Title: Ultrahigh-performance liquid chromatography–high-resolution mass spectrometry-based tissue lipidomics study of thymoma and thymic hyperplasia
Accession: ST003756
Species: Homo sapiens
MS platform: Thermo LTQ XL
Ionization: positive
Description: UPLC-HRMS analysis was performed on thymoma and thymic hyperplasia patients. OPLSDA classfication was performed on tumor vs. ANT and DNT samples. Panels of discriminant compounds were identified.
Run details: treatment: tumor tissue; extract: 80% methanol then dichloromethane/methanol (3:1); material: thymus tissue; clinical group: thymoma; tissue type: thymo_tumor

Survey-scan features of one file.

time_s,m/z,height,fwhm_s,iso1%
374,808.583,5.0e6,13,47
374,744.554,8.8e5,11,43
374,730.538,3.8e5,13,35
374,740.523,3.3e5,11,30
374,1194.816,1.5e5,9,78
377,806.570,6.6e6,12,51
381,770.569,2.2e5,12,38
383,832.585,1.7e6,12,53
383,858.600,8.8e5,11,51
384,102.127,2.1e5,5,-
386,792.590,6.1e5,11,47
389,102.127,2.1e5,12,-
389,510.487,1.5e5,7,20
397,703.576,2.7e7,14,44
398,706.538,3.1e6,12,39
401,703.609,9.9e4,6,-
402,764.523,3.2e5,8,32
403,536.502,1.5e5,8,29
406,782.503,1.1e5,5,34
409,782.571,5.6e7,13,48
409,729.590,5.1e5,12,33
410,782.519,1.7e5,10,50
410,782.624,1.3e5,14,50
410,782.635,1.1e5,9,50
411,782.603,3.3e5,12,38
411,782.530,2.4e5,9,50
411,783.601,1.7e5,13,29
411,790.534,1.5e5,13,46
412,782.540,2.3e5,15,71
412,782.613,1.9e5,14,41
412,782.642,1.2e5,12,47
415,808.585,2.1e7,13,53
418,732.554,9.4e6,25,45
420,790.571,1.3e5,9,36
426,834.600,2.1e6,15,45
426,758.485,9.5e4,15,65
428,758.570,6.4e7,16,47
428,759.600,2.3e5,14,29
429,168.462,1.5e5,8,-
429,168.573,1.4e5,6,-
430,758.604,4.1e5,10,35
434,758.548,4.6e5,17,-
436,700.571,4.0e5,11,32
436,784.613,1.8e5,5,-
437,787.590,4.0e5,14,-
437,758.610,2.0e5,21,-
437,784.548,1.6e5,13,50
437,784.626,1.4e5,10,-
437,836.540,9.5e4,19,58
441,740.523,2.0e6,13,43
441,784.557,1.5e5,6,48
442,793.590,1.6e5,14,19
444,705.590,4.8e6,15,43
444,792.587,4.3e5,14,-
445,818.604,8.7e5,12,43
446,766.539,3.2e6,12,48
446,102.127,1.2e5,22,4
448,792.550,1.1e5,25,46
449,796.582,2.0e5,11,-
450,798.599,3.4e5,9,38
452,860.615,3.5e5,9,42
453,904.592,2.8e6,12,50
454,809.587,1.2e6,17,-
454,748.528,9.6e5,12,43
454,100.512,1.5e5,12,-
457,766.575,3.4e6,14,50
459,720.554,1.3e6,15,40
459,784.610,2.5e5,15,45
459,785.612,1.3e5,14,27
460,717.589,4.4e5,14,30
461,784.586,3.3e7,16,48
462,774.543,1.5e5,14,33
463,716.522,8.5e5,14,36
464,784.540,1.2e5,6,54
468,746.570,1.5e6,16,-
470,810.600,1.0e7,16,51
470,784.557,1.1e5,8,46
471,742.538,1.5e6,13,43
471,747.572,6.3e5,15,15
472,796.585,1.3e6,11,43
472,812.541,2.8e5,15,40
472,838.556,1.7e5,14,35
472,692.557,1.3e5,13,32
473,716.557,1.3e5,15,35
474,822.596,1.3e5,12,39
474,880.587,1.1e5,10,47
475,860.613,1.5e5,11,38
476,610.183,1.4e6,13,57
480,886.629,1.2e5,12,53
482,768.591,9.4e6,15,49
482,568.564,1.0e5,11,26
485,794.606,1.4e7,16,51
485,756.554,5.8e5,12,37
485,742.574,4.8e5,13,35
486,502.291,9.6e4,12,19
488,820.620,6.1e5,24,43
489,782.569,3.0e5,14,34
492,788.543,2.0e5,18,37
493,718.574,5.9e5,31,34
496,772.585,1.8e6,15,45
498,724.528,4.9e6,14,46
498,792.553,1.2e5,13,40
499,834.600,2.7e6,14,52
499,121.122,1.3e5,123,-
500,810.601,6.3e6,19,52
504,750.543,2.6e6,17,48
504,768.554,8.4e5,14,40
504,798.599,1.6e5,22,-
504,268.299,9.7e4,11,-
505,680.480,2.5e6,13,47
505,836.614,1.8e6,20,42
506,708.512,2.8e6,15,49
506,663.452,2.3e5,11,35
508,744.590,1.8e6,18,46
508,736.541,1.1e5,14,41
509,102.127,1.5e5,50,-
510,906.606,4.9e5,12,36
510,862.629,1.5e5,21,43
513,770.605,1.6e6,14,47
515,237.091,1.2e5,85,6
517,102.127,1.9e5,9,-
517,776.557,1.4e5,21,38
519,583.576,5.0e5,7,35
521,538.518,1.8e6,13,37
522,752.557,1.5e5,13,39
524,734.538,1.9e5,14,43
525,734.630,9.4e4,12,34
526,814.557,3.7e5,14,36
529,734.571,3.6e7,13,44
529,798.597,1.6e5,13,52
531,731.608,2.6e6,14,43
534,733.614,1.3e5,16,-
535,760.613,3.6e5,24,-
535,760.558,3.3e5,20,-
536,760.548,2.7e5,17,46
536,760.631,1.9e5,10,44
536,760.518,1.0e5,19,50
538,760.586,5.5e7,23,47
538,792.551,2.3e5,15,52
540,761.558,1.6e5,17,24
540,810.556,1.4e5,8,41
543,760.646,1.2e5,21,45
544,810.600,2.8e7,18,51
544,760.501,9.5e4,16,43
544,836.615,2.3e6,18,46
544,813.607,4.6e5,15,-
546,810.630,1.7e5,16,-
548,770.603,2.7e5,15,38
550,757.623,9.8e4,15,38
551,796.619,4.7e5,14,35
551,760.560,2.1e5,4,-
558,750.544,2.4e5,13,34
559,794.602,9.8e4,11,51
562,726.542,1.3e5,14,-
562,812.610,4.0e6,43,47
565,786.550,1.4e5,15,38
568,786.556,1.7e5,10,-
568,786.650,1.3e5,8,-
569,786.672,9.6e4,15,53
570,787.633,1.6e5,12,20
571,786.601,4.6e7,21,49
571,840.571,1.5e5,20,45
574,786.532,1.1e5,15,48
578,787.568,1.1e5,6,28
579,748.584,3.6e5,20,-
580,718.538,1.3e6,17,38
582,749.587,1.5e5,20,-
583,768.555,1.2e7,16,48
585,786.565,1.1e5,6,-
586,794.567,7.6e5,14,43
587,820.618,1.4e5,14,49
590,121.122,1.4e5,95,-
590,102.127,1.3e5,43,-
591,796.620,1.0e6,16,42
591,746.559,1.4e5,15,-
594,822.635,4.2e5,13,43
594,102.127,1.7e5,5,-
595,733.621,5.1e5,15,39
600,718.574,1.0e6,15,40
600,102.127,1.8e5,12,-
603,776.559,5.0e5,13,42
604,836.615,7.5e5,15,45
607,752.558,7.3e5,17,44
607,744.587,6.4e5,17,39
607,794.606,5.2e5,16,40
607,839.633,3.7e5,23,21
609,748.584,5.1e5,18,35
609,812.656,1.0e5,15,51
611,838.630,9.0e5,25,-
611,684.202,7.9e5,17,61
611,812.617,2.2e7,18,52
612,744.555,2.7e6,17,45
612,790.560,2.2e6,30,-
615,791.563,1.0e6,29,18
615,746.560,2.4e5,12,10
618,121.122,1.3e5,25,-
620,774.601,1.5e6,22,45
627,720.591,3.2e6,20,44
632,746.606,8.6e6,22,46
632,102.127,1.7e5,7,-
634,634.540,4.0e5,17,39
635,662.571,2.8e5,20,36
638,822.636,4.7e5,20,44
639,754.572,1.3e5,15,41
640,796.621,2.9e6,20,51
642,660.555,2.5e5,19,32
642,102.127,1.9e5,7,-
644,784.585,5.1e5,16,40
644,102.127,2.0e5,5,-
645,772.621,9.4e5,23,44
646,688.586,2.4e5,16,36
646,121.122,1.2e5,17,-
647,596.596,1.4e5,12,27
650,794.569,4.2e5,15,37
654,121.122,1.2e5,11,-
655,800.614,1.1e5,20,44
655,848.650,9.6e4,17,48
656,770.570,2.0e6,17,46
660,752.559,3.3e6,18,48
661,778.574,4.2e5,17,43
661,102.127,1.8e5,6,-
662,838.632,2.3e6,18,54
663,702.543,8.8e5,18,42
665,121.122,1.2e5,14,-
667,102.127,2.0e5,8,-
670,728.559,2.8e5,19,38
672,102.127,2.3e5,4,-
675,638.571,7.8e5,19,40
676,610.540,8.8e5,17,41
676,177.033,9.4e4,4,-
679,102.127,2.5e5,9,6
680,177.033,9.7e4,3,-
684,636.555,5.6e5,17,41
686,664.587,4.9e5,16,42
687,102.127,2.5e5,13,-
692,785.653,2.2e5,15,-
692,754.574,1.4e5,14,33
698,762.602,6.0e6,19,47
700,566.549,2.4e5,16,29
702,102.127,1.8e5,7,-
704,121.122,1.4e5,19,-
705,759.639,1.2e6,20,46
705,864.645,1.6e5,18,46
708,796.583,6.6e5,18,44
709,814.631,1.6e6,42,51
709,791.623,2.9e5,25,8
711,788.585,1.2e5,14,48
713,788.617,1.8e7,28,49
713,121.122,1.3e5,17,-
714,811.668,1.8e6,23,52
721,636.555,3.0e5,18,33
722,785.654,2.8e5,19,33
723,798.633,1.1e5,22,45
726,664.586,2.2e5,18,36
728,121.122,1.1e5,4,-
729,662.570,1.3e5,16,-
730,102.127,2.4e5,6,-
730,816.635,1.6e5,40,-
731,690.602,1.3e5,16,36
738,102.127,2.8e5,12,-
738,840.646,1.3e5,27,41
740,177.033,1.0e5,85,-
745,102.127,3.0e5,7,-
752,102.127,3.0e5,10,-
757,102.127,2.8e5,4,-
761,121.122,1.2e5,12,-
762,772.584,3.6e5,18,42
762,102.127,2.6e5,5,-
763,746.570,2.7e6,20,46
766,102.127,2.5e5,4,-
768,102.127,2.7e5,5,-
771,102.127,2.7e5,8,-
771,690.602,1.4e5,18,32
776,177.033,1.0e5,12,-
779,121.122,1.1e5,10,-
781,102.127,3.1e5,8,-
782,177.033,1.0e5,7,-
785,102.127,3.1e5,4,-
788,102.127,3.1e5,6,6
790,799.668,1.1e5,19,38
790,177.033,1.0e5,8,-
794,121.122,1.0e5,7,-
796,102.127,3.2e5,8,-
799,780.590,2.2e5,19,39
800,102.127,3.0e5,4,-
804,102.127,3.0e5,6,-
806,758.222,4.9e5,19,72
806,121.122,1.0e5,8,-
808,102.127,3.3e5,8,-
811,121.122,1.0e5,7,-
813,177.033,1.1e5,22,-
815,102.127,3.3e5,16,-
816,177.033,1.0e5,19,-
817,102.127,3.1e5,4,-
826,102.127,2.9e5,4,-
827,850.668,1.8e5,16,40
828,748.621,6.2e5,21,46
829,102.127,2.9e5,6,-
831,690.603,6.9e5,15,46
833,102.127,2.6e5,4,-
834,662.571,1.2e6,13,45
834,774.637,2.7e5,20,36
834,782.605,1.7e5,12,30
837,612.555,6.6e5,12,40
837,640.586,4.7e5,15,42
838,121.122,1.5e5,4,-
839,102.127,2.7e5,4,-
839,876.683,2.3e5,10,43
842,102.127,2.9e5,4,-
844,429.404,1.2e5,123,17
846,730.574,6.0e5,11,44
847,102.127,3.1e5,16,-
847,436.341,9.8e4,86,18
849,121.122,1.6e5,5,-
849,692.617,1.0e5,7,33
850,664.586,1.4e5,8,-
852,666.602,7.9e5,13,42
853,638.571,1.1e6,9,43
857,121.122,2.1e5,9,-
858,813.686,1.6e7,11,52
858,816.647,7.9e5,12,38
859,790.632,2.9e5,8,37
859,842.661,2.4e5,9,43
859,972.731,9.8e4,8,57
860,532.543,1.0e5,15,27
860,813.653,9.6e4,10,55
862,787.670,3.4e6,9,51
862,594.581,1.5e5,7,29
863,646.613,9.4e5,8,41
863,647.458,7.7e5,8,40
863,691.670,3.6e5,7,39
866,664.587,1.1e6,7,40
866,620.596,2.3e5,7,31
867,692.618,6.7e5,8,41
867,102.127,3.4e5,6,-
868,504.513,1.2e6,14,36
868,609.628,6.5e5,18,41
868,240.268,3.2e5,14,13
868,521.539,2.8e5,10,28
870,266.284,1.7e5,14,17
871,530.528,5.5e5,18,35
871,635.644,4.3e5,18,40
872,102.127,3.6e5,10,-
873,810.682,7.2e5,7,47
873,800.616,2.7e5,7,31
875,774.599,1.5e5,8,31
878,815.699,8.0e5,8,47
878,784.665,1.7e5,6,37
879,690.602,1.2e5,6,37
879,718.633,1.1e5,6,32
881,268.300,1.1e5,12,11
882,832.241,8.8e5,6,80
882,102.127,3.8e5,7,-
882,532.543,3.5e5,13,36
882,827.698,1.0e5,16,37
884,121.122,2.7e5,8,-
887,878.700,6.9e5,8,52
887,801.684,6.1e5,8,42
887,102.127,3.6e5,4,-
889,102.127,3.2e5,5,-
890,642.601,3.1e5,8,35
891,614.571,3.4e5,7,35
892,640.587,7.3e5,7,38
892,668.618,4.6e5,7,42
894,666.602,1.5e5,9,30
895,632.632,1.5e5,6,36
895,118.086,9.9e4,44,-
897,177.033,1.5e5,68,-
897,606.617,1.0e5,5,27
902,841.714,2.8e5,7,44
903,648.628,2.8e6,6,45
903,693.686,8.5e5,7,49
904,772.272,9.7e4,11,57
905,815.700,2.1e6,8,54
906,622.612,2.7e5,6,36
907,506.528,2.4e5,6,27
908,240.268,9.7e4,6,10
909,177.033,1.4e5,18,-
910,268.300,4.4e5,11,17
910,102.127,4.2e5,13,-
910,549.570,3.6e5,10,38
910,121.122,3.5e5,12,-
910,558.559,1.3e5,8,25
911,532.544,1.7e6,11,39
911,637.660,9.6e5,11,45
912,906.259,5.3e5,6,87
912,102.127,4.3e5,7,-
912,174.160,9.9e4,58,-
914,812.696,1.3e5,5,38
918,118.086,1.0e5,31,-
919,102.127,4.6e5,10,-
919,121.122,3.4e5,21,-
923,102.127,4.2e5,4,-
923,177.033,1.4e5,26,-
924,670.633,1.9e5,8,34
925,642.602,2.3e5,8,36
926,102.127,4.3e5,7,-
930,846.292,2.3e5,7,70
932,102.127,4.5e5,6,-
934,121.122,3.4e5,5,-
